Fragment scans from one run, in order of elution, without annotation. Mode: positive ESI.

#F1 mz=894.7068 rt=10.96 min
peak_list:
- {mz: 593.5407, intensity: 100}
- {mz: 595.5547, intensity: 80}
- {mz: 592.5361, intensity: 73}
- {mz: 594.5533, intensity: 71}
- {mz: 607.5550, intensity: 66}
- {mz: 606.5532, intensity: 60}
- {mz: 621.5718, intensity: 52}
- {mz: 620.5679, intensity: 43}
- {mz: 579.5245, intensity: 42}
- {mz: 578.5212, intensity: 38}
- {mz: 591.5344, intensity: 20}
- {mz: 835.6182, intensity: 20}
- {mz: 605.5496, intensity: 18}
- {mz: 711.6238, intensity: 12}
- {mz: 577.5186, intensity: 12}
- {mz: 619.5632, intensity: 10}
- {mz: 580.5339, intensity: 7}
- {mz: 581.5373, intensity: 7}

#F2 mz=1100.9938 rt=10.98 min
peak_list:
- {mz: 827.7090, intensity: 100}
- {mz: 575.5038, intensity: 70}
- {mz: 801.6935, intensity: 59}
- {mz: 829.7266, intensity: 48}
- {mz: 573.4853, intensity: 38}
- {mz: 803.7117, intensity: 36}
- {mz: 547.4711, intensity: 36}
- {mz: 549.4862, intensity: 28}
- {mz: 577.5222, intensity: 26}
- {mz: 601.5164, intensity: 25}
- {mz: 1083.9410, intensity: 22}
- {mz: 855.7404, intensity: 20}
- {mz: 603.5378, intensity: 10}
- {mz: 545.4605, intensity: 8}
- {mz: 551.4960, intensity: 8}
- {mz: 1083.9849, intensity: 8}
- {mz: 599.5044, intensity: 7}
- {mz: 521.4526, intensity: 6}

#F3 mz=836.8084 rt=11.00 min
peak_list:
- {mz: 563.5373, intensity: 100}
- {mz: 836.8007, intensity: 85}
- {mz: 537.5219, intensity: 64}
- {mz: 819.7800, intensity: 18}
- {mz: 577.5186, intensity: 16}
- {mz: 565.5537, intensity: 12}
- {mz: 551.5032, intensity: 5}
- {mz: 549.4844, intensity: 4}
- {mz: 777.5872, intensity: 4}
- {mz: 591.5762, intensity: 3}
- {mz: 535.5046, intensity: 2}

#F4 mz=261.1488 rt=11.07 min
peak_list:
- {mz: 98.9752, intensity: 100}
- {mz: 160.0029, intensity: 81}
- {mz: 244.1012, intensity: 67}
- {mz: 244.1233, intensity: 67}
- {mz: 226.1618, intensity: 48}
- {mz: 201.0649, intensity: 46}
- {mz: 124.1201, intensity: 24}
- {mz: 201.0799, intensity: 15}
- {mz: 160.0356, intensity: 14}
- {mz: 82.9976, intensity: 10}

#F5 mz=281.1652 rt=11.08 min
peak_list:
- {mz: 151.0280, intensity: 100}
- {mz: 150.0266, intensity: 86}
- {mz: 149.0228, intensity: 61}
- {mz: 281.1656, intensity: 23}
- {mz: 207.0912, intensity: 19}
- {mz: 206.0899, intensity: 9}
- {mz: 205.0860, intensity: 5}
- {mz: 121.0293, intensity: 4}
- {mz: 122.0315, intensity: 3}
- {mz: 123.0326, intensity: 3}

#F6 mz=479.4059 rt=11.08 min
peak_list:
- {mz: 88.1131, intensity: 100}
- {mz: 89.1152, intensity: 31}

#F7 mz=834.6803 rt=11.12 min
peak_list:
- {mz: 834.6765, intensity: 100}
- {mz: 747.4808, intensity: 4}
- {mz: 575.5043, intensity: 3}
- {mz: 534.5289, intensity: 2}
- {mz: 537.5477, intensity: 2}
- {mz: 533.5320, intensity: 2}
- {mz: 561.4763, intensity: 2}
- {mz: 563.5018, intensity: 2}
- {mz: 561.5117, intensity: 2}
- {mz: 563.5620, intensity: 2}
- {mz: 549.4991, intensity: 2}
- {mz: 661.6318, intensity: 2}
- {mz: 817.8661, intensity: 2}
- {mz: 562.5770, intensity: 2}
- {mz: 589.5108, intensity: 1}
- {mz: 561.5439, intensity: 1}
- {mz: 562.5538, intensity: 1}
- {mz: 816.6678, intensity: 1}

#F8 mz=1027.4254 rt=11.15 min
peak_list:
- {mz: 1027.4312, intensity: 100}
- {mz: 634.9329, intensity: 86}
- {mz: 760.0200, intensity: 14}
- {mz: 633.9362, intensity: 13}
- {mz: 635.9373, intensity: 13}

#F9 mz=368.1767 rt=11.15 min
peak_list:
- {mz: 88.1131, intensity: 100}
- {mz: 89.1156, intensity: 45}
- {mz: 90.1218, intensity: 6}
- {mz: 326.3455, intensity: 5}
- {mz: 102.1297, intensity: 3}
- {mz: 199.9686, intensity: 3}

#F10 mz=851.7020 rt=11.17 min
peak_list:
- {mz: 578.5187, intensity: 100}
- {mz: 577.5169, intensity: 47}
- {mz: 552.5038, intensity: 39}
- {mz: 551.4993, intensity: 20}

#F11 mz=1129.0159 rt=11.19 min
peak_list:
- {mz: 1129.0087, intensity: 100}
- {mz: 855.7430, intensity: 24}
- {mz: 575.5005, intensity: 18}
- {mz: 829.7246, intensity: 9}
- {mz: 577.5148, intensity: 6}
- {mz: 573.4824, intensity: 5}
- {mz: 601.5120, intensity: 5}
- {mz: 831.7409, intensity: 5}
- {mz: 1111.9866, intensity: 4}
- {mz: 857.7595, intensity: 3}
- {mz: 603.5333, intensity: 2}
- {mz: 599.4980, intensity: 2}
- {mz: 549.4858, intensity: 1}
- {mz: 829.7684, intensity: 1}
- {mz: 551.4902, intensity: 1}
- {mz: 1111.9401, intensity: 1}
- {mz: 883.7700, intensity: 1}
- {mz: 547.4675, intensity: 1}

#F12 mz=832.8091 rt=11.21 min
peak_list:
- {mz: 832.8111, intensity: 100}
- {mz: 535.5430, intensity: 53}
- {mz: 559.5452, intensity: 32}
- {mz: 561.5657, intensity: 8}
- {mz: 533.5155, intensity: 4}
- {mz: 717.6818, intensity: 4}
- {mz: 774.5381, intensity: 3}
- {mz: 184.0728, intensity: 3}
- {mz: 691.6389, intensity: 3}
- {mz: 649.5123, intensity: 2}
- {mz: 745.4684, intensity: 2}
- {mz: 647.6165, intensity: 2}
- {mz: 257.2484, intensity: 2}
- {mz: 815.7770, intensity: 2}
- {mz: 815.8606, intensity: 2}
- {mz: 587.5657, intensity: 1}
- {mz: 690.6519, intensity: 1}
- {mz: 717.6299, intensity: 1}

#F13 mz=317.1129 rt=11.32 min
peak_list:
- {mz: 317.1149, intensity: 100}
- {mz: 256.9614, intensity: 4}
- {mz: 299.1633, intensity: 3}
- {mz: 300.2648, intensity: 2}
- {mz: 88.1119, intensity: 2}
- {mz: 128.9519, intensity: 2}
- {mz: 299.1902, intensity: 2}
- {mz: 282.1979, intensity: 2}
- {mz: 229.0486, intensity: 1}
- {mz: 299.2395, intensity: 1}
- {mz: 282.2506, intensity: 1}
- {mz: 257.9797, intensity: 1}
- {mz: 170.0859, intensity: 1}
- {mz: 102.0933, intensity: 1}
- {mz: 102.1365, intensity: 1}

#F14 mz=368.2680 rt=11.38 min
peak_list:
- {mz: 88.1131, intensity: 100}
- {mz: 368.2701, intensity: 66}
- {mz: 89.1163, intensity: 45}
- {mz: 90.1201, intensity: 7}
- {mz: 199.9692, intensity: 3}
- {mz: 323.3097, intensity: 3}
- {mz: 102.1279, intensity: 2}

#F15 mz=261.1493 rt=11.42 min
peak_list:
- {mz: 98.9756, intensity: 100}
- {mz: 242.9693, intensity: 96}
- {mz: 203.1276, intensity: 88}
- {mz: 141.0028, intensity: 59}
- {mz: 201.0670, intensity: 58}
- {mz: 160.0394, intensity: 57}
- {mz: 159.9990, intensity: 52}
- {mz: 99.9790, intensity: 41}
- {mz: 101.9484, intensity: 37}
- {mz: 140.0007, intensity: 29}
- {mz: 244.1588, intensity: 26}

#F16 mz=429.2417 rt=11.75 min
peak_list:
- {mz: 429.2400, intensity: 100}
- {mz: 383.3331, intensity: 21}
- {mz: 371.1703, intensity: 3}
- {mz: 165.0907, intensity: 2}
- {mz: 102.1288, intensity: 2}
- {mz: 88.1146, intensity: 1}
- {mz: 295.1961, intensity: 1}
- {mz: 59.0634, intensity: 1}
- {mz: 89.1195, intensity: 1}
- {mz: 371.1571, intensity: 1}
- {mz: 324.9016, intensity: 1}
- {mz: 324.9741, intensity: 1}
- {mz: 321.2093, intensity: 1}
- {mz: 103.1327, intensity: 1}
- {mz: 266.9145, intensity: 1}
- {mz: 80.9482, intensity: 1}
- {mz: 95.0895, intensity: 1}
- {mz: 376.9209, intensity: 1}

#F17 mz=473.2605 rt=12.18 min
peak_list:
- {mz: 413.2655, intensity: 100}
- {mz: 414.2710, intensity: 11}
- {mz: 59.0627, intensity: 8}
- {mz: 301.1356, intensity: 7}
- {mz: 378.9246, intensity: 7}
- {mz: 438.9404, intensity: 6}
- {mz: 88.1121, intensity: 5}
- {mz: 456.3450, intensity: 4}
- {mz: 415.2856, intensity: 3}
- {mz: 226.9962, intensity: 3}
- {mz: 195.0069, intensity: 3}

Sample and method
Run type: pooled QC
Data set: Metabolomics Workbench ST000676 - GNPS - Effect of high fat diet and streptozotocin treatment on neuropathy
